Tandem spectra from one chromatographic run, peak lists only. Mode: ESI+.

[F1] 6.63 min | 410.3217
135.125 13
137.039 15
138.957 16
169.039 11
172.111 12
182.928 12
183.108 12
195.147 11
216.953 11
223.885 11
232.096 10
257.762 11
281.147 10
289.856 10
297.249 12
305.879 12
307.184 11
312.191 10
329.217 12
332.199 10
335.173 11
339.270 11
353.032 15
376.338 12
377.198 14
393.269 12
395.350 12
410.325 100

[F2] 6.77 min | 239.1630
98.975 100
105.079 7
106.087 11
116.988 8
142.044 10
156.890 9
158.022 9
163.079 11
167.087 11
175.037 10
177.009 21
198.856 8
207.146 6
209.174 9
210.107 9
212.135 8

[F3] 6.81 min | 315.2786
102.910 5
106.871 5
109.100 6
119.098 5
120.062 5
132.068 9
144.059 4
145.075 11
145.094 5
146.081 6
159.096 6
160.083 4
163.159 6
173.135 5
181.130 6
184.882 5
201.140 8
211.114 4
249.176 5
253.169 4
256.966 6
257.178 5
257.973 4
266.214 7
293.861 4
313.126 5
313.218 5
315.280 100

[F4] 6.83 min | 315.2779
83.002 4
95.892 3
105.035 3
107.052 4
117.056 5
132.066 12
145.067 3
145.083 4
146.076 6
163.170 4
173.101 4
191.144 3
205.176 3
208.034 3
209.150 6
209.174 3
219.202 3
223.112 3
237.152 10
237.217 4
238.161 3
243.193 3
255.164 3
256.971 3
264.031 3
299.215 4
313.186 4
315.281 100

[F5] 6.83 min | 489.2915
131.060 5
132.070 3
144.991 4
147.005 3
149.134 4
158.085 6
159.056 18
169.220 4
172.106 3
186.126 3
213.174 3
227.154 5
228.154 5
255.149 36
256.154 10
256.206 3
258.043 4
275.953 4
284.199 4
287.176 100
288.074 3
288.182 21
303.843 3
323.158 5
325.886 3
348.919 4
348.986 4
489.290 3

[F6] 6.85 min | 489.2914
59.896 5
104.995 5
131.915 5
132.065 5
159.059 17
164.053 5
184.890 6
187.188 5
196.935 5
200.151 5
201.803 5
213.148 6
220.033 6
227.157 14
245.091 5
249.971 5
255.152 57
256.154 8
277.154 6
287.177 100
287.724 5
288.181 18
323.162 7
324.180 5
347.113 5
361.183 6
486.357 5
489.297 6

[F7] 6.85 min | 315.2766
93.064 6
96.089 6
107.048 6
111.047 11
121.104 7
123.119 7
129.062 7
137.102 9
145.073 6
161.136 7
163.151 18
167.144 6
173.138 7
173.963 8
181.157 30
184.894 9
187.122 6
191.148 8
193.169 7
205.190 7
209.154 13
212.109 7
212.130 7
255.160 13
259.056 6
290.944 6
313.174 7
315.281 100

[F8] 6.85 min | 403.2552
91.902 12
107.081 13
114.068 12
137.102 21
145.082 22
161.150 12
177.090 11
179.155 14
201.140 78
221.230 14
229.128 15
247.162 15
255.151 17
256.162 12
260.897 13
262.973 13
267.962 16
269.249 12
271.181 11
283.266 100
284.265 22
287.179 45
303.189 13
323.165 18
329.973 12
357.222 12
372.193 17
374.315 13

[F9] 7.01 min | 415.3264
104.993 23
111.085 22
125.106 19
135.116 25
145.073 20
147.117 22
166.045 23
168.099 19
179.003 19
180.980 20
193.163 22
208.143 21
208.166 19
212.159 19
221.108 20
223.134 24
235.193 19
262.982 21
274.077 19
297.112 20
297.278 37
333.762 21
334.307 20
335.219 29
383.308 100
384.143 19
412.300 23
413.365 37

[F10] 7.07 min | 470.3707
91.053 6
93.068 6
111.051 6
119.061 72
120.063 9
121.098 5
135.124 9
139.117 5
149.129 8
163.151 12
164.147 5
199.188 5
205.199 6
226.179 6
227.199 5
254.985 5
258.282 5
300.273 6
317.288 8
335.289 9
335.315 7
345.307 6
382.072 7
390.934 5
423.683 5
453.352 16
454.355 13
470.375 100

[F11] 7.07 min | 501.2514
151.820 48
154.132 54
165.132 48
169.010 44
171.098 56
177.117 57
186.990 70
223.069 94
223.091 62
229.110 45
254.973 47
255.996 59
256.964 44
262.992 51
283.168 47
296.968 52
310.237 49
321.140 49
328.292 52
338.974 55
356.853 45
385.172 44
398.901 49
400.169 43
417.273 44
458.745 58
465.315 44
499.399 100

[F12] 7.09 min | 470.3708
75.060 9
114.096 8
115.075 8
119.060 59
120.064 9
124.107 7
133.078 7
147.113 7
159.086 7
164.917 12
180.171 9
190.154 8
209.117 8
212.205 13
213.206 10
222.970 14
262.992 8
322.217 11
335.298 17
342.887 8
348.867 8
351.151 7
387.224 8
404.260 7
453.358 9
454.350 8
467.272 7
470.372 100

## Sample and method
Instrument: impact
Run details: method: injection 20 uL; extract: carbon solid-phase filter; material: sea surface water
Study: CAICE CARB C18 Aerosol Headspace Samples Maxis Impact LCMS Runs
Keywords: CAICE
Accession: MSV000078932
